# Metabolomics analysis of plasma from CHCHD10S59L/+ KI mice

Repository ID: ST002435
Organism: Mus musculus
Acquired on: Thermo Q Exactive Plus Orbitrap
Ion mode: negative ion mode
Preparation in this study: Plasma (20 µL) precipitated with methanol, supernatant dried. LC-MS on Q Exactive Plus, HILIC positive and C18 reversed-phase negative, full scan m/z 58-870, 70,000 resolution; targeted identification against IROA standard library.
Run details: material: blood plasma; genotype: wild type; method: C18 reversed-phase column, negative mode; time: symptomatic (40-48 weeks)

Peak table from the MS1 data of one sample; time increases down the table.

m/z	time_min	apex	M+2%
418.683	1.08	2.8e5	-
440.571	1.08	1.6e5	-
308.701	1.08	1.6e5	-
234.820	1.08	1.6e5	-
208.837	1.08	1.6e5	-
125.872	1.08	8.0e5	-
413.651	1.08	5.3e5	-
154.898	1.08	5.1e5	-
127.869	1.08	4.7e5	-
78.958	1.08	4.2e5	-
411.653	1.08	4.0e5	-
304.707	1.08	3.7e5	-
312.739	1.08	3.2e5	-
302.710	1.08	2.7e5	-
409.657	1.08	2.6e5	-
420.680	1.08	2.4e5	-
146.866	1.08	2.4e5	-
324.765	1.08	2.0e5	-
457.600	1.08	1.9e5	-
132.922	1.08	1.9e5	-
211.874	1.08	1.7e5	-
414.612	1.08	1.6e5	-
243.791	1.08	3.4e5	-
306.704	1.08	2.1e5	-
213.873	1.08	1.9e5	-
303.921	1.09	2.5e5	-
322.768	1.09	2.1e5	-
316.733	1.09	2.0e5	-
227.894	1.09	1.8e5	-
318.705	1.09	1.6e5	-
152.995	1.09	7.7e5	-
187.873	1.09	5.7e5	-
225.897	1.09	5.5e5	-
241.793	1.09	5.3e5	-
189.870	1.09	3.9e5	-
349.961	1.09	3.5e5	-
316.707	1.09	2.6e5	-
353.996	1.09	2.4e5	-
144.869	1.09	2.3e5	-
283.055	1.09	2.1e5	-
457.918	1.09	1.8e5	-
305.919	1.09	1.6e5	-
343.681	1.10	3.1e5	-
293.742	1.10	2.4e5	-
216.854	1.10	2.1e5	-
146.045	1.10	2.0e5	-
414.967	1.10	1.9e5	-
301.728	1.10	4.3e5	-
197.902	1.10	2.2e5	-
277.771	1.10	2.0e5	-
279.767	1.10	1.8e5	-
222.830	1.11	3.9e5	-
319.934	1.11	3.3e5	-
486.871	1.11	3.1e5	-
417.928	1.11	3.0e5	-
87.007	1.11	2.6e5	-
473.865	1.11	2.3e5	-
471.868	1.11	2.3e5	-
88.038	1.11	1.9e5	-
488.868	1.11	1.8e5	-
401.954	1.11	1.0e6	-
317.937	1.11	5.5e5	-
453.922	1.11	5.0e5	-
224.827	1.11	4.1e5	-
504.838	1.11	3.2e5	-
506.834	1.11	3.2e5	-
450.894	1.11	2.1e5	-
419.925	1.11	1.9e5	-
335.048	1.11	1.8e5	-
439.928	1.11	1.7e5	-
124.990	1.12	8.5e5	-
660.045	1.12	8.3e5	-
255.060	1.12	6.1e5	-
451.925	1.12	5.0e5	-
381.969	1.12	3.5e5	-
403.951	1.12	2.9e5	-
437.931	1.12	2.3e5	-
314.711	1.12	2.0e5	-
710.980	1.12	1.9e5	-
216.070	1.12	8.1e5	-
724.975	1.12	5.3e5	-
118.926	1.12	3.8e5	-
140.985	1.12	3.4e5	-
412.991	1.12	3.2e5	-
288.998	1.12	2.7e5	-
329.030	1.13	2.6e5	-
455.919	1.13	2.4e5	-
271.034	1.13	3.2e5	-
600.063	1.13	2.4e5	-
661.048	1.13	2.2e5	-
563.125	1.13	2.0e5	-
521.103	1.14	2.0e5	-
196.894	1.14	2.0e5	-
672.064	1.14	9.5e5	29
353.011	1.14	4.7e5	-
581.089	1.14	3.7e5	-
547.151	1.14	3.6e5	-
157.061	1.14	2.9e5	-
441.925	1.14	1.9e5	-
129.018	1.14	1.6e5	-
389.062	1.14	8.8e5	-
114.933	1.14	7.1e5	-
416.963	1.14	2.0e5	-
271.004	1.14	1.8e5	-
390.054	1.14	1.8e5	-
67.274	1.14	1.7e5	-
160.837	1.14	1.6e5	-
417.083	1.15	7.7e5	-
333.004	1.15	6.7e5	-
179.055	1.15	2.6e5	-
240.081	1.15	2.4e5	-
186.113	1.15	2.2e5	-
348.999	1.15	6.6e5	-
630.993	1.15	3.7e5	-
290.948	1.15	3.2e5	-
623.132	1.15	2.8e5	-
674.040	1.16	6.8e5	-
415.067	1.16	4.9e5	-
252.019	1.16	3.4e5	-
360.999	1.16	3.2e5	-
153.871	1.16	1.7e5	-
184.985	1.16	6.5e5	-
692.006	1.16	3.6e5	-
153.997	1.16	3.6e5	-
94.980	1.16	3.2e5	-
78.971	1.16	2.2e5	-
416.099	1.16	2.0e5	-
103.039	1.16	1.8e5	-
579.084	1.17	4.4e5	-
68.994	1.17	4.0e5	-
622.133	1.17	3.8e5	-
387.072	1.17	2.6e5	-
348.007	1.17	2.0e5	-
415.964	1.17	1.6e5	-
291.217	1.17	7.9e5	-
687.003	1.17	7.2e5	-
88.038	1.17	3.4e5	-
786.975	1.17	2.9e5	-
390.019	1.17	1.9e5	-
227.983	1.17	1.6e5	-
477.077	1.18	1.1e6	-
243.062	1.18	4.8e5	-
259.951	1.18	2.8e5	-
607.160	1.18	1.9e5	-
67.274	1.18	1.8e5	-
86.022	1.18	2.1e5	-
138.889	1.18	4.3e5	-
138.970	1.18	4.1e5	-
207.051	1.18	3.8e5	-
145.923	1.18	3.2e5	-
72.992	1.19	3.8e5	-
122.975	1.19	3.6e5	-
131.009	1.19	3.3e5	-
426.986	1.19	3.1e5	-
143.081	1.19	2.7e5	-
161.008	1.19	2.2e5	-
300.006	1.19	7.3e5	-
642.094	1.19	2.4e5	-
118.997	1.19	2.0e5	-
393.013	1.20	8.4e5	-
103.002	1.20	3.7e5	-
111.019	1.20	3.2e5	-
180.981	1.20	3.0e5	-
171.077	1.20	2.5e5	-
133.923	1.20	2.0e5	-
274.077	1.20	3.4e5	-
606.161	1.21	7.9e5	-
61.987	1.21	6.8e5	-
390.055	1.21	3.4e5	-
153.005	1.21	3.0e5	-
343.829	1.21	2.5e5	-
88.039	1.21	6.8e5	-
104.927	1.21	6.6e5	-
165.040	1.21	5.6e5	-
373.009	1.21	3.1e5	-
131.034	1.21	2.4e5	-
113.023	1.21	2.0e5	-
189.087	1.21	1.6e5	-
646.088	1.22	3.1e5	-
163.024	1.22	2.9e5	-
233.030	1.22	2.8e5	-
628.093	1.22	2.0e5	-
60.595	1.23	2.0e5	-
186.045	1.24	7.4e5	-
174.040	1.24	2.8e5	-
100.925	1.24	2.3e5	-
188.949	1.24	7.7e5	-
113.925	1.24	7.7e5	-
244.968	1.24	2.8e5	-
190.035	1.24	2.6e5	-
445.582	1.24	2.4e5	-
114.054	1.24	2.2e5	-
185.948	1.24	2.1e5	-
209.030	1.25	3.6e5	-
586.182	1.25	3.8e5	-
248.097	1.26	4.2e5	-
273.065	1.26	5.3e5	-
59.011	1.26	3.1e5	-
86.023	1.27	3.8e5	-
635.094	1.27	3.7e5	-
173.056	1.27	3.2e5	-
78.971	1.27	2.1e5	-
88.038	1.27	8.6e5	-
285.074	1.27	7.0e5	-
646.088	1.27	5.1e5	-
290.690	1.27	2.7e5	-
100.925	1.27	2.2e5	-
203.103	1.28	7.0e5	-
157.097	1.28	6.8e5	-
187.072	1.28	6.2e5	-
88.987	1.28	4.4e5	-
291.476	1.28	3.5e5	-
59.012	1.28	2.9e5	-
291.731	1.28	2.9e5	-
190.035	1.28	2.8e5	-
58.003	1.28	3.0e5	-
632.092	1.29	5.2e5	-
373.009	1.29	4.1e5	-
641.091	1.29	9.7e5	-
607.161	1.29	2.7e5	-
72.896	1.29	2.4e5	-
88.039	1.30	7.7e5	-
412.965	1.30	3.3e5	-
229.083	1.30	3.0e5	-
645.091	1.30	2.2e5	-
114.054	1.30	2.2e5	-
640.097	1.30	6.8e5	-
691.004	1.30	2.4e5	-
290.443	1.30	1.8e5	-
393.014	1.30	1.1e6	-
740.423	1.30	3.3e5	-
174.040	1.31	3.9e5	-
290.691	1.31	2.8e5	-
58.004	1.31	2.8e5	-
295.095	1.31	2.6e5	-
145.923	1.32	1.9e5	-
534.135	1.32	2.7e5	-
415.964	1.33	2.9e5	-
86.023	1.33	2.8e5	-
171.077	1.33	2.2e5	-
147.029	1.34	4.0e5	-
646.089	1.34	3.5e5	-
608.092	1.34	3.1e5	-
67.274	1.34	1.6e5	-
418.964	1.35	4.8e5	-
291.477	1.35	2.5e5	-
290.442	1.35	1.8e5	-
662.100	1.35	3.0e5	-
261.073	1.35	2.5e5	-
390.055	1.36	3.9e5	-
622.133	1.36	3.5e5	-
416.963	1.36	3.1e5	-
203.067	1.36	2.7e5	-
644.089	1.36	8.2e5	-
184.985	1.36	2.5e5	-
627.092	1.37	8.6e5	-
273.066	1.37	2.3e5	-
100.925	1.37	2.2e5	-
642.093	1.37	2.9e5	-
691.003	1.37	2.3e5	-
67.274	1.37	1.6e5	-
143.082	1.38	5.2e5	-
88.039	1.38	4.9e5	-
141.066	1.38	1.7e5	-
119.034	1.40	3.7e5	-
75.007	1.40	1.0e6	-
129.018	1.40	6.0e5	-
635.095	1.40	4.3e5	-
291.213	1.41	9.6e5	-
661.098	1.41	8.8e5	-
135.970	1.41	6.1e5	-
117.918	1.41	4.6e5	-
579.084	1.41	4.1e5	-
217.016	1.41	2.9e5	-
412.965	1.41	2.7e5	-
344.165	1.41	2.4e5	-
67.274	1.41	1.6e5	-
231.062	1.42	2.5e5	-
483.111	1.42	2.2e5	-
78.971	1.42	2.0e5	-
173.008	1.42	8.1e5	-
373.009	1.42	4.0e5	-
674.042	1.42	3.6e5	-
685.004	1.42	2.5e5	-
290.956	1.42	5.2e5	-
184.954	1.43	5.6e5	-
147.029	1.43	3.7e5	-
113.023	1.43	2.5e5	-
72.992	1.43	2.4e5	-
99.924	1.44	7.1e5	-
314.070	1.44	2.9e5	-
88.039	1.44	2.8e5	-
273.067	1.44	2.4e5	-
85.028	1.44	2.6e5	-
659.072	1.44	1.7e5	-
447.959	1.45	2.0e5	-
639.150	1.45	3.6e5	-
547.151	1.45	1.7e5	-
101.023	1.46	5.9e5	-
234.081	1.46	5.7e5	-
691.059	1.46	3.1e5	-
131.034	1.46	3.0e5	-
61.987	1.46	2.9e5	-
289.938	1.46	2.6e5	-
71.012	1.47	4.2e5	-
329.040	1.47	8.3e5	-
345.964	1.47	3.9e5	-
111.019	1.47	3.1e5	-
78.958	1.47	2.1e5	-
226.976	1.47	1.7e5	-
132.899	1.47	4.8e5	-
692.006	1.47	2.9e5	-
145.923	1.47	2.4e5	-
261.073	1.47	1.9e5	-
145.036	1.48	3.2e5	-
190.035	1.48	1.6e5	-
157.061	1.49	3.3e5	-
351.057	1.49	2.4e5	-
158.900	1.49	1.7e5	-
99.924	1.49	9.1e5	-
379.972	1.49	1.6e5	-
645.089	1.50	1.1e6	-
351.998	1.50	9.0e5	-
175.072	1.50	5.8e5	-
647.086	1.50	5.6e5	92
630.993	1.50	3.1e5	-
444.923	1.50	1.6e5	-
283.995	1.50	2.2e5	-
329.031	1.51	4.3e5	-
393.008	1.51	2.2e5	-
348.999	1.51	6.0e5	-
458.110	1.51	4.0e5	-
701.996	1.51	2.2e5	-
87.044	1.51	2.1e5	-
99.924	1.51	7.5e5	-
491.926	1.51	1.6e5	-
96.968	1.52	8.6e5	-
333.004	1.52	2.9e5	-
354.001	1.52	9.7e5	-
698.000	1.52	5.2e5	-
118.926	1.52	4.9e5	-
699.998	1.52	2.7e5	-
155.009	1.52	2.0e5	-
216.853	1.53	2.1e5	-
116.034	1.54	5.4e5	-
234.820	1.54	1.6e5	-
443.921	1.55	7.0e5	-
214.849	1.55	1.7e5	-
174.828	1.55	4.0e5	-
197.835	1.55	2.1e5	-
191.842	1.55	6.8e5	-
195.837	1.55	3.4e5	-
255.060	1.56	2.3e5	-
130.086	1.56	3.1e5	-
61.987	1.57	2.7e5	-
216.846	1.57	1.6e5	-
193.839	1.58	7.3e5	-
160.841	1.58	2.3e5	-
99.925	1.59	7.2e5	-
229.047	1.59	5.1e5	-
145.013	1.59	5.0e5	-
218.817	1.59	4.1e5	-
220.814	1.59	4.0e5	-
411.983	1.59	2.3e5	-
321.967	1.59	2.2e5	-
176.825	1.59	1.8e5	-
381.006	1.59	3.2e5	-
199.072	1.59	2.3e5	-
460.923	1.59	9.7e5	-
351.016	1.59	2.7e5	-
115.003	1.61	3.4e5	-
331.996	1.61	3.3e5	-
133.050	1.61	1.6e5	-
277.771	1.61	1.6e5	-
272.958	1.62	3.0e5	-
292.872	1.62	3.1e5	-
288.877	1.63	1.0e6	94
286.993	1.63	2.5e5	-
367.011	1.63	9.7e5	-
368.010	1.63	9.1e5	-
227.960	1.63	3.7e5	-
352.014	1.63	1.9e5	-
118.932	1.63	1.6e5	-
155.865	1.64	2.1e5	-
99.924	1.65	6.0e5	-
216.944	1.65	2.3e5	-
321.016	1.65	1.9e5	-
323.029	1.65	1.8e5	-
275.010	1.65	5.6e5	-
153.868	1.65	3.8e5	-
331.072	1.65	3.1e5	-
254.982	1.65	2.8e5	-
358.047	1.65	2.2e5	-
546.012	1.65	1.9e5	-
130.086	1.66	6.5e5	-
99.924	1.66	5.8e5	-
290.929	1.66	2.0e5	-
261.942	1.66	3.4e5	-
292.926	1.66	1.9e5	-
360.099	1.66	1.6e5	-
